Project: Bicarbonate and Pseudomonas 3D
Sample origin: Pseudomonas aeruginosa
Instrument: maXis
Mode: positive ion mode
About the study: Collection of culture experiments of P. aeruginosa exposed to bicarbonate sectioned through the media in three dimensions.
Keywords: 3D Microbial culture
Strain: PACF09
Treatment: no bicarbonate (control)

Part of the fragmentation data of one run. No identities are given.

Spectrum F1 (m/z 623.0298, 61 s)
152.010 (23), 223.128 (23), 252.932 (24), 323.232 (23), 329.974 (28), 331.952 (23), 352.945 (23), 354.951 (43), 412.907 (25), 424.404 (25), 434.811 (23), 455.990 (33), 457.984 (77), 461.948 (31), 475.993 (31), 477.989 (50), 494.009 (23), 500.767 (27), 526.561 (25), 540.001 (39), 558.027 (49), 623.030 (100)

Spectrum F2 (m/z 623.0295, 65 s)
145.993 (19), 204.016 (31), 219.029 (19), 248.983 (20), 334.943 (22), 370.942 (23), 403.031 (18), 411.797 (20), 411.979 (20), 413.986 (18), 423.856 (28), 454.291 (25), 455.983 (35), 477.988 (22), 496.004 (22), 510.215 (23), 513.084 (21), 540.004 (100), 540.061 (23), 541.008 (20), 558.013 (40), 623.031 (84)

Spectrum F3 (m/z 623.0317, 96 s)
179.120 (50), 268.979 (53), 269.931 (49), 331.952 (65), 334.227 (47), 372.951 (46), 374.030 (49), 390.001 (51), 393.959 (64), 396.952 (57), 401.217 (71), 403.278 (44), 413.979 (57), 477.988 (69), 478.974 (47), 496.879 (44), 540.002 (100), 541.009 (68), 560.023 (49), 565.639 (44), 599.893 (60), 623.025 (85)

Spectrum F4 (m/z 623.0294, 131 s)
75.096 (28), 164.993 (27), 269.948 (34), 290.922 (28), 291.926 (24), 321.209 (25), 353.967 (25), 370.139 (26), 393.983 (33), 413.340 (30), 415.976 (27), 430.883 (23), 433.189 (22), 444.951 (29), 462.821 (24), 476.893 (22), 477.990 (45), 480.772 (27), 540.007 (100), 541.008 (29), 568.077 (23), 623.036 (95)

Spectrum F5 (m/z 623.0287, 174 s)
123.043 (34), 155.082 (38), 211.127 (39), 235.115 (42), 248.974 (41), 249.121 (38), 267.940 (34), 286.138 (52), 315.068 (37), 343.171 (35), 354.943 (39), 356.916 (34), 393.952 (37), 402.939 (34), 457.219 (37), 475.995 (42), 494.772 (37), 515.211 (35), 537.243 (41), 538.460 (34), 540.006 (100), 623.032 (74)

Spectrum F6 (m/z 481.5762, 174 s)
86.060 (37), 86.095 (31), 101.071 (33), 110.070 (76), 127.089 (42), 130.075 (35), 155.078 (36), 250.132 (35), 264.114 (34), 282.118 (97), 291.010 (37), 325.163 (32), 330.650 (41), 336.302 (38), 339.155 (48), 347.149 (34), 372.713 (40), 373.412 (32), 382.188 (35), 410.178 (100), 411.203 (33), 438.223 (32)

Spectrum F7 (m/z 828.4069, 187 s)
86.093 (8), 214.089 (8), 242.151 (26), 261.096 (8), 276.113 (17), 309.214 (7), 431.197 (9), 435.160 (8), 447.857 (8), 470.187 (10), 470.693 (9), 485.066 (8), 488.199 (100), 489.202 (27), 490.195 (12), 571.227 (9), 587.266 (21), 588.258 (10), 681.359 (12), 682.366 (9), 811.393 (8), 828.411 (21)

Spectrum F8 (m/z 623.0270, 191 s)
133.059 (31), 157.103 (24), 168.066 (31), 171.077 (31), 249.121 (26), 296.108 (28), 311.125 (24), 337.152 (28), 351.959 (27), 382.003 (33), 395.429 (29), 410.205 (26), 476.014 (29), 477.992 (31), 496.095 (24), 511.999 (26), 526.448 (24), 539.748 (26), 540.010 (100), 547.250 (24), 601.929 (24), 623.035 (55)

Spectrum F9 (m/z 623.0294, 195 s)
103.004 (51), 127.083 (52), 131.024 (59), 167.801 (55), 292.008 (56), 297.941 (62), 338.189 (55), 341.149 (48), 341.237 (57), 371.969 (59), 439.195 (48), 444.171 (50), 455.673 (56), 475.987 (65), 477.996 (51), 478.795 (59), 484.226 (51), 540.005 (76), 558.027 (59), 602.061 (49), 619.589 (65), 623.027 (100)

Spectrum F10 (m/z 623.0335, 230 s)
110.067 (55), 120.082 (59), 129.106 (52), 245.950 (57), 263.110 (64), 274.948 (65), 289.155 (57), 293.940 (47), 351.957 (51), 366.381 (66), 369.962 (71), 408.830 (51), 437.082 (60), 473.188 (65), 476.000 (70), 477.981 (55), 478.011 (73), 480.092 (49), 512.111 (50), 540.009 (91), 621.277 (57), 623.032 (100)

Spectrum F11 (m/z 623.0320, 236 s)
213.159 (30), 227.919 (25), 316.930 (24), 326.162 (25), 352.954 (25), 357.040 (22), 359.734 (31), 393.966 (29), 396.829 (31), 413.978 (48), 426.155 (25), 451.072 (22), 456.001 (33), 458.009 (22), 475.994 (22), 477.997 (27), 497.738 (22), 507.274 (38), 531.866 (22), 540.002 (36), 541.015 (29), 623.029 (100)

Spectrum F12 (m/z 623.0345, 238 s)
80.945 (40), 176.076 (47), 198.150 (38), 208.082 (41), 246.028 (43), 248.974 (44), 257.081 (37), 289.943 (72), 310.022 (49), 393.965 (60), 394.953 (46), 435.007 (39), 449.975 (48), 455.985 (46), 475.991 (45), 477.991 (91), 540.004 (100), 554.744 (44), 558.016 (38), 565.966 (39), 604.683 (43), 623.030 (88)

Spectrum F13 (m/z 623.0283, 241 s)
98.890 (30), 120.078 (26), 127.086 (46), 136.988 (26), 147.081 (26), 155.082 (27), 185.981 (26), 188.956 (33), 201.116 (28), 259.105 (30), 331.955 (27), 371.199 (27), 415.201 (26), 428.144 (26), 475.984 (26), 477.001 (29), 478.986 (33), 540.001 (27), 541.007 (46), 548.218 (30), 558.016 (42), 623.037 (100)

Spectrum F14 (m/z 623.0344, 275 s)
81.074 (18), 113.065 (33), 246.946 (22), 288.942 (18), 329.996 (21), 331.955 (22), 336.922 (18), 374.977 (22), 393.976 (21), 409.220 (22), 415.969 (34), 428.934 (21), 449.116 (19), 476.003 (22), 477.976 (22), 481.208 (20), 510.485 (23), 530.460 (24), 540.001 (19), 569.850 (26), 583.195 (21), 623.036 (100)

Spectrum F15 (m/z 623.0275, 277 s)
167.997 (69), 169.011 (88), 182.971 (77), 243.106 (83), 249.165 (67), 255.130 (59), 312.993 (73), 349.289 (79), 359.255 (89), 369.148 (62), 370.865 (84), 378.445 (63), 399.181 (83), 408.456 (69), 445.181 (64), 455.979 (100), 472.440 (65), 476.311 (65), 477.984 (84), 489.159 (69), 540.012 (86), 558.011 (83)

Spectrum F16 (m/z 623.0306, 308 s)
99.086 (59), 289.101 (45), 290.014 (46), 291.937 (42), 310.985 (47), 313.194 (45), 331.946 (48), 351.011 (50), 353.141 (58), 361.206 (49), 408.011 (53), 415.977 (43), 427.963 (44), 452.501 (47), 467.387 (59), 471.046 (55), 477.735 (47), 477.995 (100), 504.262 (65), 540.010 (90), 558.020 (46), 623.035 (47)

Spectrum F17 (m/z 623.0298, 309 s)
279.147 (54), 292.195 (52), 299.883 (37), 378.229 (39), 395.145 (43), 411.015 (39), 430.054 (46), 456.955 (63), 457.168 (42), 475.158 (47), 493.058 (57), 503.494 (39), 504.221 (47), 523.765 (50), 524.475 (45), 537.064 (41), 540.018 (52), 543.875 (53), 593.101 (41), 594.322 (39), 620.976 (42), 623.026 (100)

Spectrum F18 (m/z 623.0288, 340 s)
227.928 (49), 233.219 (43), 249.140 (47), 261.167 (45), 270.922 (51), 290.922 (58), 291.936 (51), 311.143 (48), 367.150 (49), 380.908 (49), 394.978 (47), 409.157 (58), 445.026 (45), 455.969 (51), 456.930 (53), 472.829 (45), 509.053 (50), 514.940 (49), 527.926 (48), 540.005 (84), 575.916 (45), 623.030 (100)

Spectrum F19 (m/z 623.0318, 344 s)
159.093 (54), 169.130 (48), 175.078 (51), 257.052 (42), 260.865 (41), 263.156 (41), 289.953 (46), 290.925 (40), 296.875 (44), 328.928 (41), 329.000 (42), 347.041 (62), 393.964 (50), 413.978 (45), 433.395 (51), 446.722 (43), 458.171 (46), 458.707 (42), 479.786 (43), 540.005 (73), 558.014 (60), 623.035 (100)

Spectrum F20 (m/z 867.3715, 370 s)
182.974 (2), 259.281 (2), 335.416 (2), 349.148 (2), 369.049 (3), 428.979 (3), 437.194 (4), 438.187 (3), 440.146 (2), 453.167 (100), 453.234 (5), 454.171 (31), 454.833 (2), 455.164 (13), 456.171 (5), 502.669 (2), 536.967 (2), 544.863 (2), 565.781 (2), 693.996 (2), 737.070 (2), 805.156 (2)

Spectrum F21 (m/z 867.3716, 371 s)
225.191 (3), 275.109 (3), 305.065 (3), 335.274 (3), 354.157 (3), 362.995 (3), 384.224 (3), 437.193 (4), 451.266 (3), 452.775 (3), 453.167 (100), 454.169 (29), 455.172 (13), 456.171 (8), 456.416 (3), 473.166 (3), 477.900 (3), 530.620 (3), 597.057 (3), 646.075 (3), 687.642 (3), 710.822 (3)

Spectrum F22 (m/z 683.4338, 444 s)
144.002 (13), 220.110 (14), 251.181 (11), 265.133 (14), 277.125 (12), 335.125 (27), 336.058 (12), 363.022 (12), 371.205 (14), 371.329 (14), 373.300 (12), 376.248 (12), 383.212 (12), 403.075 (12), 403.356 (12), 403.997 (12), 407.242 (12), 439.383 (12), 471.232 (12), 597.267 (12), 619.016 (15), 683.433 (100)

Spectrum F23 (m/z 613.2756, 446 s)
98.990 (20), 99.119 (14), 140.887 (13), 219.185 (14), 261.041 (13), 277.909 (14), 291.186 (13), 301.141 (63), 302.139 (17), 332.235 (17), 333.203 (17), 333.245 (34), 334.203 (16), 334.243 (18), 335.127 (100), 335.219 (48), 336.129 (52), 337.104 (18), 338.266 (14), 339.154 (17), 363.689 (14), 429.045 (13)

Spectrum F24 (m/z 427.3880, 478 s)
79.054 (13), 86.093 (12), 97.064 (12), 107.084 (11), 109.101 (21), 120.089 (14), 173.928 (11), 187.146 (11), 213.182 (12), 235.020 (11), 235.139 (11), 268.288 (12), 294.189 (13), 315.188 (13), 324.325 (100), 325.329 (34), 333.080 (10), 335.297 (13), 343.223 (11), 355.307 (11), 365.313 (11), 387.133 (12)

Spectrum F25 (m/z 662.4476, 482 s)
133.099 (57), 135.080 (53), 149.132 (39), 205.102 (38), 206.105 (40), 241.148 (36), 253.134 (36), 271.122 (46), 274.210 (42), 291.230 (98), 304.215 (42), 304.253 (47), 329.296 (36), 333.167 (39), 335.260 (43), 340.184 (40), 349.241 (36), 353.742 (37), 363.284 (75), 365.225 (100), 365.887 (36), 513.989 (42)

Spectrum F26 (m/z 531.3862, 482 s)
89.060 (13), 109.080 (15), 121.020 (14), 124.088 (14), 165.090 (14), 184.877 (16), 184.923 (13), 221.149 (13), 241.089 (12), 250.139 (12), 259.124 (15), 266.955 (15), 291.203 (14), 293.216 (13), 315.234 (13), 347.263 (13), 349.185 (16), 361.236 (15), 439.075 (14), 498.311 (14), 529.407 (12), 531.388 (100)

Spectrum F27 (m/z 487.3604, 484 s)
134.086 (10), 135.090 (11), 142.159 (11), 143.985 (9), 144.066 (9), 145.082 (11), 249.991 (12), 255.083 (10), 285.186 (12), 297.194 (10), 301.152 (11), 304.916 (11), 309.204 (10), 313.954 (12), 319.295 (10), 335.220 (10), 383.026 (12), 383.306 (9), 405.261 (11), 420.389 (11), 442.075 (10), 487.363 (100)

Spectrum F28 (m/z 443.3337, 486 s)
107.082 (12), 144.994 (11), 154.037 (14), 175.094 (12), 187.149 (11), 213.098 (13), 223.093 (12), 229.956 (12), 242.171 (11), 255.998 (14), 270.118 (17), 301.151 (12), 311.227 (12), 315.150 (11), 324.205 (11), 325.233 (11), 357.251 (14), 365.336 (12), 366.819 (12), 397.214 (11), 440.021 (11), 443.333 (100)

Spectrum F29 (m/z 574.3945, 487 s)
98.977 (44), 115.906 (58), 127.147 (62), 147.084 (47), 147.122 (48), 151.151 (46), 205.107 (60), 209.115 (49), 247.204 (100), 271.262 (40), 272.265 (43), 277.164 (45), 277.213 (46), 286.302 (41), 292.249 (40), 293.215 (55), 299.088 (48), 320.201 (46), 321.230 (46), 359.267 (53), 361.176 (44), 476.025 (41)

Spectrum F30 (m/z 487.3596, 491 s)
84.959 (13), 95.082 (11), 109.107 (16), 122.955 (14), 149.135 (17), 151.076 (12), 165.124 (12), 183.127 (12), 184.073 (13), 186.006 (13), 192.128 (12), 231.097 (12), 247.133 (11), 315.206 (11), 321.236 (11), 343.227 (11), 367.215 (11), 369.409 (13), 378.298 (11), 390.221 (10), 430.310 (11), 487.362 (100)

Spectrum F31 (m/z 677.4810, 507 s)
124.033 (14), 135.073 (11), 166.096 (12), 227.197 (12), 234.067 (12), 305.247 (19), 328.201 (13), 347.258 (23), 349.236 (19), 349.268 (26), 351.248 (63), 351.298 (15), 359.257 (16), 361.305 (12), 363.128 (12), 367.208 (14), 378.330 (14), 381.273 (11), 390.370 (12), 424.340 (13), 558.797 (13), 677.480 (100)

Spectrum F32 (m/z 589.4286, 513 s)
144.026 (15), 158.993 (19), 205.151 (18), 237.146 (15), 261.186 (16), 288.203 (14), 292.181 (21), 304.347 (14), 310.309 (17), 311.129 (19), 321.236 (24), 322.254 (15), 323.221 (16), 335.115 (19), 338.248 (14), 343.220 (15), 344.690 (16), 373.235 (15), 392.309 (19), 421.140 (15), 455.321 (14), 589.426 (100)

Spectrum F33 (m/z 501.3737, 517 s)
121.097 (7), 139.076 (7), 161.128 (8), 175.102 (7), 197.094 (10), 202.070 (8), 216.095 (7), 235.157 (8), 244.071 (9), 250.064 (9), 271.125 (7), 278.941 (8), 315.199 (7), 319.260 (7), 321.237 (7), 400.096 (8), 404.829 (7), 411.213 (8), 417.935 (7), 433.814 (7), 484.082 (9), 501.377 (100)

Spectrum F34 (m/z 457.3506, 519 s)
94.068 (7), 106.891 (5), 126.082 (7), 139.130 (6), 141.059 (6), 147.115 (5), 161.140 (5), 167.148 (5), 192.078 (5), 203.083 (5), 209.147 (6), 213.130 (6), 233.050 (5), 245.047 (7), 254.284 (5), 274.046 (5), 290.790 (6), 296.910 (6), 323.779 (7), 325.320 (6), 455.319 (5), 457.352 (100)

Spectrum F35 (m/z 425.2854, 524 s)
101.070 (10), 107.053 (10), 109.104 (8), 111.119 (10), 127.109 (8), 139.064 (8), 168.020 (9), 171.075 (8), 183.097 (8), 189.125 (11), 233.918 (8), 258.006 (7), 274.975 (9), 279.240 (8), 295.220 (8), 315.118 (8), 324.325 (59), 324.364 (8), 326.310 (20), 329.224 (8), 361.301 (8), 425.287 (100)

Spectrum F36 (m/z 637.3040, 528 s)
126.056 (7), 141.069 (9), 147.118 (13), 184.069 (8), 189.169 (6), 231.075 (6), 273.059 (6), 303.086 (6), 311.290 (6), 337.024 (12), 338.030 (10), 351.260 (8), 357.199 (8), 393.087 (29), 394.090 (9), 525.178 (33), 526.181 (9), 581.243 (100), 582.243 (29), 583.246 (12), 635.278 (6), 637.303 (33)

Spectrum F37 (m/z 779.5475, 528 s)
86.095 (10), 104.108 (12), 117.924 (10), 146.978 (13), 184.074 (50), 203.174 (10), 204.088 (11), 225.048 (10), 253.286 (10), 280.200 (9), 280.823 (12), 365.313 (9), 401.126 (10), 405.305 (9), 421.258 (10), 523.246 (12), 558.444 (9), 575.480 (10), 597.486 (28), 657.131 (11), 716.222 (13), 779.547 (100)

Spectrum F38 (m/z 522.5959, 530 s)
119.086 (12), 150.012 (10), 184.056 (10), 184.075 (11), 195.104 (10), 197.145 (13), 258.143 (11), 265.149 (11), 267.066 (10), 268.057 (10), 270.085 (13), 285.170 (14), 289.155 (13), 313.180 (12), 320.170 (13), 363.283 (11), 381.331 (10), 397.325 (11), 407.088 (10), 460.285 (18), 476.359 (10), 522.596 (100)

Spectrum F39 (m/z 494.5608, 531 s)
123.118 (14), 125.075 (20), 134.089 (13), 135.113 (17), 138.140 (13), 183.036 (14), 187.108 (13), 194.108 (12), 214.156 (18), 242.248 (28), 247.099 (16), 254.246 (13), 264.266 (12), 270.281 (12), 272.328 (14), 301.143 (14), 317.794 (13), 338.178 (12), 349.285 (17), 361.218 (13), 400.776 (13), 494.568 (100)

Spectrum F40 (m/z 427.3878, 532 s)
109.099 (12), 116.983 (12), 120.084 (12), 132.993 (12), 135.117 (15), 150.083 (13), 185.026 (18), 193.118 (14), 221.191 (13), 237.125 (12), 245.119 (12), 255.210 (13), 263.233 (14), 282.281 (12), 299.212 (15), 315.116 (20), 324.325 (100), 325.329 (39), 326.335 (14), 335.304 (12), 364.914 (16), 385.254 (13)

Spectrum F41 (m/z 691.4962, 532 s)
89.062 (3), 105.037 (4), 133.086 (6), 184.072 (14), 185.074 (3), 212.165 (3), 237.115 (4), 283.143 (3), 299.291 (4), 315.026 (3), 319.264 (4), 334.271 (3), 337.064 (3), 345.281 (3), 368.315 (3), 375.216 (3), 378.267 (4), 407.324 (3), 591.529 (4), 644.510 (3), 689.484 (3), 691.498 (100)

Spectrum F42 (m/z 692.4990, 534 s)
132.979 (36), 137.133 (17), 184.072 (60), 185.073 (22), 270.092 (21), 288.932 (19), 292.236 (18), 295.111 (19), 309.148 (19), 325.154 (19), 336.226 (18), 348.224 (18), 375.264 (17), 376.318 (22), 377.298 (20), 383.205 (17), 391.204 (21), 419.172 (18), 548.466 (22), 551.561 (18), 632.411 (19), 692.501 (100)

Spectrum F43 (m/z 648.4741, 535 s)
125.100 (6), 219.969 (6), 264.270 (13), 289.027 (6), 291.228 (6), 295.217 (6), 311.073 (6), 347.394 (6), 349.266 (7), 350.272 (9), 363.174 (7), 367.174 (6), 373.278 (6), 375.254 (6), 376.164 (8), 421.299 (6), 431.305 (6), 445.320 (7), 591.394 (7), 646.361 (7), 646.574 (6), 648.471 (100)

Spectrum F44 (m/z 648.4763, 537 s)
118.086 (33), 184.072 (70), 245.190 (44), 251.162 (33), 260.817 (36), 264.037 (33), 264.273 (73), 265.264 (37), 271.168 (35), 277.214 (34), 281.057 (33), 281.136 (44), 284.801 (32), 332.246 (33), 366.104 (35), 387.251 (32), 407.356 (32), 410.093 (31), 434.381 (31), 453.351 (36), 645.257 (37), 648.474 (100)

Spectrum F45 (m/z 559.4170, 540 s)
109.099 (11), 124.086 (7), 151.083 (11), 161.040 (8), 175.146 (10), 184.074 (10), 209.999 (10), 251.096 (9), 274.145 (7), 279.193 (7), 301.062 (7), 303.159 (9), 319.253 (7), 321.195 (7), 353.145 (9), 397.363 (11), 398.360 (8), 452.370 (8), 473.366 (8), 517.327 (7), 518.322 (12), 559.420 (100)

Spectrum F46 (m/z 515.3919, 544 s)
97.101 (7), 116.054 (6), 117.091 (6), 123.113 (6), 124.081 (7), 133.085 (6), 161.014 (7), 184.076 (6), 185.074 (7), 191.106 (6), 215.199 (6), 257.246 (12), 261.260 (6), 265.049 (6), 272.935 (6), 380.079 (7), 392.719 (7), 397.357 (6), 419.180 (6), 471.342 (7), 513.338 (8), 515.388 (100)

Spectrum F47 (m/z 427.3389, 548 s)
107.080 (12), 120.069 (12), 127.106 (9), 128.935 (9), 129.070 (11), 171.118 (11), 184.071 (9), 187.146 (12), 205.202 (9), 217.206 (10), 281.113 (11), 316.120 (9), 324.323 (60), 325.247 (11), 325.322 (18), 326.341 (10), 338.156 (11), 357.295 (9), 361.312 (9), 363.332 (12), 368.134 (9), 427.338 (100)

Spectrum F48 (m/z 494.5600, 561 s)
102.931 (6), 109.100 (8), 144.898 (6), 184.070 (6), 185.895 (6), 189.005 (7), 193.157 (6), 197.108 (7), 205.202 (7), 221.156 (7), 223.114 (6), 242.245 (7), 242.289 (8), 243.221 (7), 256.268 (7), 258.281 (7), 269.295 (7), 270.278 (6), 318.841 (6), 343.289 (6), 440.226 (7), 494.564 (100)

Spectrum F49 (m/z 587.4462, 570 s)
95.084 (9), 119.054 (11), 133.089 (11), 135.115 (9), 165.113 (13), 167.091 (11), 174.994 (10), 252.158 (15), 265.181 (9), 279.117 (11), 288.206 (12), 307.232 (11), 313.261 (9), 316.265 (11), 351.369 (12), 363.238 (9), 401.181 (11), 454.350 (10), 508.372 (10), 584.948 (10), 585.362 (9), 587.444 (100)

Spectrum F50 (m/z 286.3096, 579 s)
93.058 (9), 126.109 (8), 130.062 (8), 142.076 (10), 146.058 (8), 147.066 (23), 148.069 (9), 161.019 (8), 171.204 (8), 172.079 (8), 174.053 (11), 175.025 (8), 175.063 (100), 176.064 (14), 186.056 (20), 188.067 (13), 189.075 (11), 190.093 (8), 198.089 (8), 207.025 (8), 210.884 (8), 240.044 (9)

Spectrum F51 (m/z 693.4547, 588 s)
97.031 (12), 125.057 (9), 160.092 (10), 173.074 (10), 184.076 (19), 185.074 (12), 204.084 (9), 213.020 (9), 222.117 (9), 235.162 (9), 306.191 (9), 317.150 (9), 366.298 (12), 505.353 (12), 507.489 (11), 550.502 (24), 551.496 (11), 644.535 (10), 690.571 (17), 691.354 (13), 691.507 (20), 693.450 (100)

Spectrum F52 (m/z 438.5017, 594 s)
90.057 (15), 125.062 (15), 135.117 (13), 137.130 (14), 140.069 (14), 145.111 (14), 151.107 (13), 183.175 (14), 189.158 (14), 215.111 (12), 229.184 (13), 232.095 (16), 238.111 (12), 256.262 (14), 276.228 (13), 293.238 (13), 311.269 (13), 339.261 (12), 359.357 (12), 361.172 (12), 413.186 (16), 438.502 (100)

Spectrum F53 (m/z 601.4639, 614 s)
85.041 (20), 111.114 (22), 124.084 (20), 142.126 (18), 184.170 (20), 202.050 (19), 210.143 (20), 211.017 (20), 249.076 (20), 260.159 (34), 263.161 (19), 273.267 (19), 291.217 (21), 329.350 (22), 378.209 (19), 461.347 (19), 489.982 (26), 499.195 (20), 567.490 (21), 599.406 (25), 599.538 (27), 601.464 (100)

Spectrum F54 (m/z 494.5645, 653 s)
78.005 (4), 79.052 (4), 101.070 (7), 102.076 (4), 126.080 (3), 129.100 (4), 135.115 (4), 183.071 (4), 200.770 (4), 216.969 (4), 240.264 (4), 245.159 (4), 255.807 (4), 256.300 (4), 268.293 (4), 279.220 (4), 291.882 (4), 309.952 (4), 475.327 (4), 490.013 (4), 492.413 (4), 494.566 (100)

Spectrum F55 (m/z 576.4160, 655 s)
83.038 (18), 101.074 (17), 121.071 (16), 124.087 (16), 191.003 (15), 265.113 (17), 301.237 (14), 307.106 (36), 311.943 (20), 333.181 (16), 345.225 (14), 363.171 (100), 364.179 (29), 373.235 (13), 419.236 (44), 420.238 (20), 475.296 (34), 530.464 (16), 533.205 (14), 573.411 (19), 574.459 (15), 576.412 (19)

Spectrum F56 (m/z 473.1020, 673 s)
106.075 (40), 116.052 (63), 117.056 (40), 168.072 (44), 172.116 (62), 173.124 (38), 191.184 (41), 220.046 (55), 233.114 (40), 269.129 (48), 301.182 (40), 344.226 (43), 379.359 (40), 387.317 (44), 411.366 (41), 426.447 (45), 429.326 (43), 464.564 (40), 471.100 (50), 471.352 (60), 471.369 (80), 473.105 (100)

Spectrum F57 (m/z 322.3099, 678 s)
95.080 (13), 97.058 (17), 110.073 (11), 111.070 (13), 121.103 (13), 136.115 (14), 147.081 (11), 158.104 (12), 166.103 (12), 167.140 (10), 178.137 (14), 179.162 (12), 180.068 (15), 182.982 (12), 190.027 (22), 201.181 (15), 205.019 (13), 205.130 (13), 275.233 (11), 279.090 (12), 302.214 (10), 322.311 (100)

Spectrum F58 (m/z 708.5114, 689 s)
158.975 (6), 179.146 (8), 311.866 (7), 368.282 (7), 369.275 (7), 405.737 (6), 439.202 (9), 495.267 (40), 496.269 (13), 497.268 (6), 551.331 (68), 552.332 (16), 553.324 (9), 607.390 (100), 608.393 (31), 609.394 (9), 648.300 (6), 663.453 (73), 663.524 (10), 664.453 (47), 665.460 (17), 708.505 (11)

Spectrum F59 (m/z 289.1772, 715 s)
82.067 (27), 91.057 (26), 124.087 (78), 125.086 (21), 133.057 (24), 136.089 (26), 138.124 (21), 146.059 (38), 147.065 (52), 148.086 (27), 175.062 (100), 175.117 (21), 177.075 (30), 186.128 (25), 188.074 (58), 192.087 (30), 202.086 (22), 233.150 (21), 243.100 (22), 265.117 (22), 287.181 (26), 287.238 (27)

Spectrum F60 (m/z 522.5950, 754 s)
82.948 (4), 83.051 (5), 96.923 (6), 101.069 (5), 124.086 (6), 127.097 (4), 133.087 (4), 177.125 (4), 269.298 (4), 270.242 (4), 270.315 (6), 272.117 (4), 290.928 (4), 295.165 (5), 343.160 (4), 357.145 (6), 371.164 (4), 455.337 (4), 458.745 (4), 491.448 (4), 520.376 (4), 522.594 (100)

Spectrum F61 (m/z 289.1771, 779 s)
82.943 (37), 91.059 (26), 107.059 (30), 108.061 (27), 124.086 (100), 125.066 (26), 128.964 (28), 139.975 (31), 145.101 (38), 146.059 (42), 147.069 (57), 148.085 (61), 160.092 (29), 165.080 (29), 171.079 (28), 174.054 (26), 175.064 (60), 176.067 (45), 186.055 (44), 188.071 (66), 189.115 (29), 211.147 (27)

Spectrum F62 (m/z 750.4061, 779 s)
105.960 (12), 117.088 (14), 120.992 (13), 133.085 (11), 253.112 (11), 283.263 (10), 307.755 (13), 435.140 (12), 440.989 (9), 505.342 (13), 511.119 (10), 611.202 (11), 614.337 (12), 614.499 (9), 615.495 (15), 617.444 (10), 709.376 (100), 710.388 (39), 711.381 (48), 712.385 (24), 712.435 (18), 732.416 (11)

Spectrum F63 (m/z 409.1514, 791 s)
189.004 (7), 204.022 (7), 210.014 (7), 211.006 (7), 227.070 (6), 228.017 (17), 229.017 (15), 230.014 (12), 231.013 (14), 238.020 (7), 241.012 (6), 245.046 (13), 251.030 (13), 253.037 (9), 264.270 (7), 268.063 (100), 269.064 (14), 270.060 (50), 271.068 (7), 309.087 (15), 311.082 (12), 367.230 (6)
